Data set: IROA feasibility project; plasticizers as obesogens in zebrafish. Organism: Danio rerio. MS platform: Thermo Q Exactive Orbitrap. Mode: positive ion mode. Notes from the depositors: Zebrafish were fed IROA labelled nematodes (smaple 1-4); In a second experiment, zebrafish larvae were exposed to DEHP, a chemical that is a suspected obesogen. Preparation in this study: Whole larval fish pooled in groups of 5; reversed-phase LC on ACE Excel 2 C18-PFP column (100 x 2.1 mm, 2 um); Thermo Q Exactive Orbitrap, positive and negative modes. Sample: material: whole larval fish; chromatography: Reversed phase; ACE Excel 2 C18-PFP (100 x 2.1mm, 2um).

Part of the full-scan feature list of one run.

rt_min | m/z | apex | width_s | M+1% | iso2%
9.94 | 70.514 | 5.1e4 | 23 | - | -
9.94 | 325.124 | 4.0e4 | 3 | - | -
9.94 | 90.507 | 5.8e4 | 3 | - | -
9.95 | 91.524 | 1.1e5 | 4 | - | -
9.95 | 143.064 | 4.5e4 | 3 | - | -
9.95 | 255.121 | 4.3e4 | 3 | - | -
9.95 | 327.217 | 6.5e4 | 2 | 18 | -
9.96 | 263.161 | 1.4e5 | 3 | 20 | -
9.96 | 337.162 | 3.6e4 | 3 | - | -
9.96 | 223.169 | 2.4e5 | 4 | 17 | -
9.96 | 83.037 | 6.0e4 | 5 | - | -
9.97 | 82.022 | 2.0e5 | 5 | - | -
9.97 | 205.158 | 7.8e4 | 3 | - | -
9.97 | 349.140 | 6.5e4 | 2 | - | -
9.98 | 89.507 | 1.7e5 | 2 | - | -
9.98 | 293.076 | 1.6e5 | 2 | 17 | -
9.98 | 222.146 | 5.3e4 | 7 | - | -
9.99 | 89.507 | 1.6e5 | 1 | - | -
9.99 | 152.016 | 7.4e4 | 6 | - | -
10.00 | 295.150 | 5.3e4 | 3 | - | -
10.00 | 388.067 | 3.7e4 | 1 | - | -
10.00 | 194.052 | 9.7e4 | 3 | - | -
10.00 | 153.540 | 4.6e4 | 3 | - | -
10.01 | 172.057 | 1.8e5 | 3 | - | -
10.01 | 366.084 | 6.8e4 | 3 | - | -
10.01 | 379.117 | 6.3e4 | 3 | - | -
10.01 | 277.027 | 4.6e4 | 3 | - | -
10.01 | 267.157 | 3.9e4 | 3 | - | -
10.01 | 107.048 | 2.6e5 | 2 | 5 | -
10.01 | 248.052 | 2.2e5 | 2 | - | -
10.01 | 201.054 | 1.9e5 | 2 | 27 | -
10.01 | 160.550 | 1.7e5 | 2 | - | -
10.01 | 151.112 | 1.7e5 | 22 | - | -
10.01 | 361.106 | 1.6e5 | 3 | 24 | -
10.01 | 601.209 | 1.5e5 | 2 | - | -
10.01 | 320.088 | 1.4e5 | 2 | 12 | -
10.01 | 159.530 | 1.3e5 | 3 | - | -
10.01 | 882.326 | 1.3e5 | 2 | 42 | -
10.01 | 385.606 | 1.2e5 | 2 | 36 | -
10.01 | 77.038 | 1.0e5 | 2 | - | -
10.01 | 327.192 | 9.1e4 | 2 | - | -
10.01 | 273.075 | 8.4e4 | 2 | - | -
10.01 | 143.031 | 7.2e4 | 3 | - | -
10.01 | 133.101 | 6.7e4 | 19 | - | -
10.01 | 152.036 | 6.3e4 | 2 | - | -
10.01 | 629.204 | 6.2e4 | 2 | 23 | -
10.01 | 143.555 | 5.9e4 | 3 | - | -
10.01 | 109.065 | 3.9e4 | 2 | - | -
10.01 | 154.042 | 3.6e4 | 2 | - | -
10.01 | 131.031 | 2.1e5 | 3 | - | -
10.01 | 152.561 | 2.0e5 | 3 | 29 | -
10.01 | 150.523 | 1.9e5 | 2 | - | -
10.01 | 208.060 | 1.2e5 | 2 | - | -
10.01 | 118.065 | 1.1e5 | 2 | - | -
10.01 | 413.639 | 1.1e5 | 2 | 61 | -
10.01 | 582.234 | 8.7e4 | 1 | 41 | -
10.01 | 221.093 | 8.5e4 | 2 | - | -
10.01 | 113.036 | 8.4e4 | 4 | - | -
10.01 | 160.530 | 6.2e4 | 2 | - | -
10.01 | 445.089 | 6.1e4 | 2 | - | -
10.01 | 84.057 | 5.9e4 | 2 | - | -
10.01 | 103.054 | 4.2e4 | 2 | - | -
10.02 | 357.574 | 1.5e5 | 2 | 35 | -
10.02 | 326.096 | 1.5e5 | 2 | - | -
10.02 | 132.512 | 1.3e5 | 3 | - | -
10.02 | 401.101 | 1.3e5 | 2 | 13 | -
10.02 | 585.238 | 1.3e5 | 2 | 42 | -
10.02 | 164.069 | 1.1e5 | 2 | - | -
10.02 | 108.536 | 1.1e5 | 3 | - | -
10.02 | 121.065 | 1.0e5 | 2 | - | -
10.02 | 346.069 | 1.0e5 | 3 | 12 | -
10.02 | 441.671 | 8.0e4 | 2 | 37 | -
10.02 | 501.155 | 7.9e4 | 2 | 20 | -
10.02 | 120.056 | 6.0e4 | 3 | - | -
10.02 | 164.046 | 6.0e4 | 2 | - | -
10.02 | 323.055 | 5.5e4 | 3 | - | -
10.02 | 221.568 | 5.0e4 | 2 | - | -
10.02 | 563.257 | 4.8e4 | 2 | - | -
10.02 | 183.149 | 4.4e4 | 2 | - | -
10.02 | 165.550 | 4.3e4 | 2 | - | -
10.02 | 182.544 | 4.2e4 | 2 | - | -
10.02 | 172.559 | 4.1e4 | 2 | - | -
10.02 | 377.077 | 4.0e4 | 3 | - | -
10.02 | 201.570 | 3.7e4 | 2 | - | -
10.02 | 305.044 | 2.1e5 | 3 | - | -
10.02 | 141.518 | 2.1e5 | 3 | - | -
10.02 | 91.054 | 1.4e5 | 2 | - | -
10.02 | 175.536 | 1.0e5 | 3 | - | -
10.02 | 155.022 | 9.0e4 | 3 | - | -
10.02 | 140.538 | 8.3e4 | 2 | - | -
10.02 | 164.028 | 7.9e4 | 2 | - | -
10.02 | 132.810 | 6.3e4 | 4 | - | -
10.02 | 602.208 | 4.9e4 | 2 | - | -
10.02 | 489.081 | 4.9e4 | 2 | - | -
10.02 | 137.059 | 4.8e4 | 2 | - | -
10.02 | 273.576 | 4.7e4 | 1 | - | -
10.02 | 261.055 | 4.2e4 | 3 | - | -
10.02 | 313.175 | 3.8e4 | 2 | - | -
10.02 | 139.018 | 1.7e5 | 174 | - | -
10.02 | 402.132 | 7.6e4 | 4 | - | -
